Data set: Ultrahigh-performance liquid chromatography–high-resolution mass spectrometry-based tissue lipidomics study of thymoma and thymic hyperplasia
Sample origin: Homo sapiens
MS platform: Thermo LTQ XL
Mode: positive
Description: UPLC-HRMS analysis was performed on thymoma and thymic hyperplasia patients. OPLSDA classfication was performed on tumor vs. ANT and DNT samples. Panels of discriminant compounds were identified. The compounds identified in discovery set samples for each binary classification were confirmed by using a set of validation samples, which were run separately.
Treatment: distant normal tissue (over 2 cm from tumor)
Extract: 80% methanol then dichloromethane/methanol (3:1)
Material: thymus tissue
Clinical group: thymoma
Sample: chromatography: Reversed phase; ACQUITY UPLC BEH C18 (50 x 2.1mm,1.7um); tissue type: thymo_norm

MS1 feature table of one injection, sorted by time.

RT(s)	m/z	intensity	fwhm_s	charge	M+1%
1040	871.714	5.9e3	4	-	-
1040	864.846	5.9e3	8	-	-
1042	954.845	3.2e4	10	-	-
1042	869.754	1.4e4	8	1	66
1042	861.808	1.3e4	7	-	-
1042	834.789	1.2e4	12	-	-
1042	860.804	1.0e4	9	-	-
1042	982.875	8.5e3	8	1	64
1042	886.820	7.2e3	5	-	-
1042	844.741	5.7e3	5	-	-
1042	843.740	4.8e3	8	-	-
1042	885.727	4.3e3	6	1	81
1042	758.220	4.2e3	17	-	-
1043	944.860	6.1e4	9	1	68
1043	895.768	2.0e4	9	1	87
1043	101.872	1.6e4	7	-	-
1043	868.824	9.1e3	8	-	-
1043	808.774	8.7e3	11	1	43
1043	829.724	6.1e3	8	-	-
1043	222.707	3.3e3	5	-	-
1043	888.829	3.2e3	14	-	-
1044	102.207	1.5e4	5	-	-
1044	890.778	1.2e4	5	1	49
1044	911.741	9.4e3	6	1	62
1044	943.849	7.7e3	11	-	-
1044	970.877	4.2e3	6	-	-
1044	836.807	3.0e3	7	-	-
1044	906.257	3.0e3	11	-	-
1044	279.152	2.5e3	6	-	-
1045	835.791	7.9e3	10	-	-
1045	862.820	5.7e3	6	-	-
1045	102.129	5.6e3	7	-	-
1045	880.805	5.5e3	8	-	-
1045	919.824	3.4e3	5	-	-
1046	198.687	6.2e3	13	-	-
1046	301.140	3.7e3	9	-	-
1046	389.396	3.2e3	5	-	-
1046	778.762	2.8e3	6	-	-
1046	223.075	2.7e3	10	-	-
1046	125.070	2.6e3	7	-	-
